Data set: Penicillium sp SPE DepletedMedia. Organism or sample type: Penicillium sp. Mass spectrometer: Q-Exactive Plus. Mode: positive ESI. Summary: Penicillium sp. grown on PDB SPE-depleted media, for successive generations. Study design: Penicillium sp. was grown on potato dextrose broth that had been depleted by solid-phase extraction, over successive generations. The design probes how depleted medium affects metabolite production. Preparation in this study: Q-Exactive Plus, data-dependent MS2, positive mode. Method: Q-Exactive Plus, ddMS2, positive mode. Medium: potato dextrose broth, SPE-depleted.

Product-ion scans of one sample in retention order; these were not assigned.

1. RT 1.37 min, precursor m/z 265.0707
265.0706	999
139.0390	883
135.0441	314
163.0389	153
127.0391	144
107.0496	143
85.0290	109
187.0392	103
109.0287	73
205.0500	70

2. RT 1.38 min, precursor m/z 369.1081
243.0764	999
311.0661	830
285.0869	608
231.0764	326
369.1082	272

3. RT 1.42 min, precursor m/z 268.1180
222.1126	999
250.1075	802
268.1178	200
166.0498	149
136.0394	72
113.0602	52
232.0948	40
70.0659	39
108.0450	34
128.0709	32

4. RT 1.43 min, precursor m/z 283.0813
283.0813	999
265.0709	993
139.0391	456
127.0392	296
135.0442	278
163.0389	182
85.0291	131
107.0496	94
219.0656	88
177.0547	75

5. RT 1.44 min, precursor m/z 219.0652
135.0441	999
219.0651	238
85.0290	155
107.0495	85
160.0757	60
191.0701	46

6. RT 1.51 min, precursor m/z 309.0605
127.0390	999
221.0441	910
203.0335	505
223.0233	335
165.0180	326
179.0336	290
263.0547	85
85.0289	64
245.0441	57
153.0543	48

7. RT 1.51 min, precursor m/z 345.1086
161.0343	999
219.0762	185
287.0656	100
245.0431	61
135.0551	47
86.0969	40
179.0449	39
327.0969	35

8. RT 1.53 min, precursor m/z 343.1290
188.0703	999
130.0650	963
144.0806	522
139.0388	445
170.0598	297
254.0807	239
159.0914	230
224.0700	163
200.0703	152
146.0598	150

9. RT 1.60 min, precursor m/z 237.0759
111.0443	999
139.0389	269
99.0445	248
83.0133	241
153.0545	72
237.0754	60
127.0391	34
107.0494	34
175.0389	33

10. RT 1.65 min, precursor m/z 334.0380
226.0166	999
316.0271	399
275.9958	267
208.0061	264
164.0162	195
232.0060	185
250.0166	168
182.0268	116
294.0063	110
257.9851	103

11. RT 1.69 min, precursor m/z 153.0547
85.0291	999
69.0343	919
153.0547	766
135.0442	171
113.0237	72

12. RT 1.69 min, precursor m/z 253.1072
153.0547	999
69.0343	173
195.0653	107
127.0392	96
101.0602	52
85.0290	51
127.0755	36
125.0599	30

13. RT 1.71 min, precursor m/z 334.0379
226.0167	999
316.0273	512
208.0062	408
275.9959	311
232.0062	279
164.0163	252
250.0167	182
257.9852	151
171.0288	144
182.0270	109

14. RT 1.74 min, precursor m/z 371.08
139.0388	999
191.0335	890
259.0596	717
175.0386	361
243.0646	298
217.0491	264
241.0490	154
181.0491	126
231.0647	121
287.0545	107

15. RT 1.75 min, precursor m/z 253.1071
153.0544	999
195.0649	165
69.0341	164
127.0389	149
127.0753	50
193.0855	34

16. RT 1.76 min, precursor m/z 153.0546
85.0289	999
69.0342	960
153.0544	801
135.0439	606
113.0235	77
125.0596	39
97.0651	37
79.0548	31

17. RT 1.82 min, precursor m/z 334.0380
334.0374	999
164.0162	491
316.0270	236
283.0472	205
266.0479	200
274.0164	180
241.0364	118
248.0373	112
226.0166	97
288.0319	84

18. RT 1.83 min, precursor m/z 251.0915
125.0598	999
127.0390	430
97.0288	200
153.0545	94
187.0752	84
113.0236	79
205.0861	59
139.0388	56
99.0445	42
191.0337	37

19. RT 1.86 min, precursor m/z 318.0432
300.0319	999
272.0370	736
244.0422	370
202.0316	97
216.0111	96
230.0266	53
318.0413	37
188.0163	37
261.0084	34
70.0657	34

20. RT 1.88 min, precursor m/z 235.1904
81.0704	999
109.1014	676
101.0600	652
67.0549	487
69.0705	471
95.0859	439
121.1012	336
83.0861	321
93.0703	310
107.0858	294

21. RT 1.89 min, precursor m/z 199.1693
81.0705	999
95.0860	833
69.0706	655
67.0549	646
93.0704	607
107.0858	525
121.1013	505
181.1584	434
101.0601	434
79.0548	396

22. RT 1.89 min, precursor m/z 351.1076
127.0391	999
153.0545	313
195.0650	251
177.0544	239
165.0546	202
139.0389	161
213.0755	65
207.0652	49
111.0080	42
111.0443	42

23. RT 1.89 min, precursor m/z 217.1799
109.1015	999
81.0705	549
67.0549	519
95.0860	397
127.1118	318
93.0703	285
121.1013	272
69.0706	248
107.0858	238
101.0600	201

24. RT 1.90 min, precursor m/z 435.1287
135.0441	999
139.0389	982
127.0391	127
219.0650	121
247.0599	86
265.0704	82
163.0386	30

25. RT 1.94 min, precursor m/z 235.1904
81.0704	999
101.0601	708
109.1014	703
67.0549	503
69.0706	501
95.0860	480
121.1013	394
93.0703	340
83.0861	337
75.0447	310

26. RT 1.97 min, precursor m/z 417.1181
135.0439	999
139.0387	222
127.0389	126
219.0648	83
247.0596	42
163.0386	34
86.0605	32
70.0657	32
107.0493	30

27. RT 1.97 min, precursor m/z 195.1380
71.0862	999
99.0808	431
195.1376	233
151.1116	128
177.1271	104
55.0186	59
93.0702	53
135.1168	49
79.0548	41
81.0341	32

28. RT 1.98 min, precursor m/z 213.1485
71.0862	999
99.0808	811
99.0444	268
195.1376	137
81.0340	90
55.0186	53
73.0290	50
101.0600	38
93.0702	36
135.1165	32

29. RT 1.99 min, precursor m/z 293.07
261.0389	999
219.0284	534
235.0233	295
251.0365	138
233.0447	115
233.0257	111
209.0441	98
181.0491	74
179.9863	58
197.9971	55

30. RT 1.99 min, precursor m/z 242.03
242.0299	999
208.9960	271
227.0066	126
193.0188	27
211.9836	22
196.9963	22
224.0184	15
140.0341	13
180.0113	13
195.9881	10

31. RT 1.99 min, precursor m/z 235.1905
81.0704	999
109.1014	699
101.0600	666
67.0549	513
69.0705	496
95.0859	478
121.1012	370
107.0857	322
93.0703	307
83.0861	305

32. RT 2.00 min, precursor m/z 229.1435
99.0808	999
71.0862	966
125.0961	410
151.1115	305
111.0442	175
113.0235	115
95.0495	111
123.0440	108
87.0445	107
67.0549	93

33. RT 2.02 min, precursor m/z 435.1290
135.0439	999
139.0387	360
301.0912	205
127.0389	149
219.0650	87
247.0596	62
283.0803	57
70.0658	55
265.0699	47
128.0707	44

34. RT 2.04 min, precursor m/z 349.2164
133.0648	999
187.1115	760
145.0647	655
307.1689	339
292.1453	312
250.0985	289
189.1271	184
175.1116	151
263.1063	129
121.0649	102

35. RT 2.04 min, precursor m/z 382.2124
382.2122	999
364.2015	797
95.0608	506
270.1486	484
288.1591	274
310.1547	168
228.1014	160
214.0862	110
253.1224	83
308.1386	79

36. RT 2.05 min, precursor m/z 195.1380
135.1168	999
93.0704	682
79.0549	428
107.0859	320
71.0862	239
81.0705	200
177.1274	179
149.1324	165
95.0860	165
195.1378	150

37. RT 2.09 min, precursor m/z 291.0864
147.0439	999
165.0544	747
135.0439	659
273.0751	547
127.0390	466
139.0388	141
189.0546	55
137.0597	47
153.0545	32

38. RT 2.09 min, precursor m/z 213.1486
81.0340	999
71.0862	364
99.0808	277
135.1167	175
93.0703	111
88.0761	99
79.0548	90
109.1014	82
107.0857	80
69.0705	79

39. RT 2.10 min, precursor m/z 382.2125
382.2121	999
364.2014	917
95.0608	552
270.1485	504
288.1590	297
310.1546	179
228.1015	155
214.0859	137
282.1488	98
253.1218	85

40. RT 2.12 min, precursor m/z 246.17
99.0809	999
71.0863	648
71.0499	518
95.0497	518
113.0600	440
67.0550	229
117.0913	158
211.1328	55

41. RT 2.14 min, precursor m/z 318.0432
210.0219	999
260.0011	214
166.0321	208
234.0219	195
278.0117	113
318.0430	71
171.0287	61

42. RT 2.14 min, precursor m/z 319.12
211.0249	999
210.0218	679
107.0495	510
261.0041	256
235.0249	243
279.0146	187
167.0354	179
153.0544	179
166.0320	161
234.0217	82

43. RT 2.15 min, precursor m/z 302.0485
218.0269	999
302.0478	799
190.0320	488
274.0529	267
246.0580	252
232.0424	189
260.0370	79
85.0289	75
208.0425	69
226.0497	42

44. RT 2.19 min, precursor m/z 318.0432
210.0218	999
260.0010	264
166.0320	225
234.0218	199
278.0116	91
318.0431	78
171.0288	57
192.0108	43

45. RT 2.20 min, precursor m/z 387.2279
387.2274	999
315.1700	281
369.2169	106
329.1856	42
341.2221	24
271.1804	17
107.0495	13

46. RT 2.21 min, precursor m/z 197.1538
83.0498	999
99.0809	673
71.0863	632
81.0705	80
197.1534	72
55.0551	61
69.0706	51
151.1118	47
179.1429	47
95.0860	46

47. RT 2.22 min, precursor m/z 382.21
382.2123	999
364.2016	929
95.0597	543
270.1487	517
288.1591	323
310.1546	193
228.1016	177
214.0861	149
253.1223	104
308.1387	77

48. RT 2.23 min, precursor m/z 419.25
84.0814	999
272.1642	616
355.2376	559
290.1747	233
230.1173	204
135.0440	177
337.2269	115
136.0474	98
328.2267	88
187.0751	66

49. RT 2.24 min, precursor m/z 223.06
167.0338	999
177.0909	259
149.0233	234
205.0859	122
163.0389	60

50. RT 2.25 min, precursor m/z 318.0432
210.0218	999
166.0320	358
234.0217	322
171.0286	135
318.0426	118
192.0110	89
153.0181	88
260.0010	56

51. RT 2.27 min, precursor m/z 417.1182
135.0441	999
283.0810	252
139.0389	103
353.2220	75
84.0814	49
127.0391	42
219.0651	39
272.1644	35

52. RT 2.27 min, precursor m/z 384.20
207.1015	999
189.0909	370
161.0959	152
151.0389	108
366.2167	73
107.0495	49
163.1116	36
147.0442	31

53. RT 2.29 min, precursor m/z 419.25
84.0814	999
355.2378	665
272.1644	635
290.1748	218
230.1175	193
337.2273	182
135.0441	145
328.2271	101
285.0865	92
136.0475	75

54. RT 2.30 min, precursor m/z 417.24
135.0441	999
283.0811	864
139.0389	131
353.2221	63
219.0649	59
163.0388	48
127.0391	47
84.0814	41
272.1641	36

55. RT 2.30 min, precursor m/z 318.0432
210.0218	999
166.0320	324
234.0218	298
171.0286	158
318.0429	114
260.0008	68
153.0181	44
278.0118	39
192.0113	31

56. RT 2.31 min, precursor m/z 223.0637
167.0338	999
177.0909	258
149.0233	220
205.0857	112
163.0389	56

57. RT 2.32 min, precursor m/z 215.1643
101.0601	999
83.0497	386
99.0809	175
81.0705	168
71.0862	157
57.0343	112
109.1014	110
95.0860	107
135.1168	103
67.0549	98

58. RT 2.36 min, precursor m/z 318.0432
210.0218	999
166.0320	332
234.0218	292
171.0287	170
318.0428	136
260.0009	58
278.0115	53

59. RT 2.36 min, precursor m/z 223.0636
167.0338	999
149.0232	556
177.0908	227
205.0857	127
159.0803	75
123.0442	42
163.0387	36

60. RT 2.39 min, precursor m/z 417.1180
135.0441	999
283.0811	547
139.0389	206
127.0392	69
353.2218	64
153.0545	48
84.0815	46
219.0651	42
272.1646	36
81.0341	36
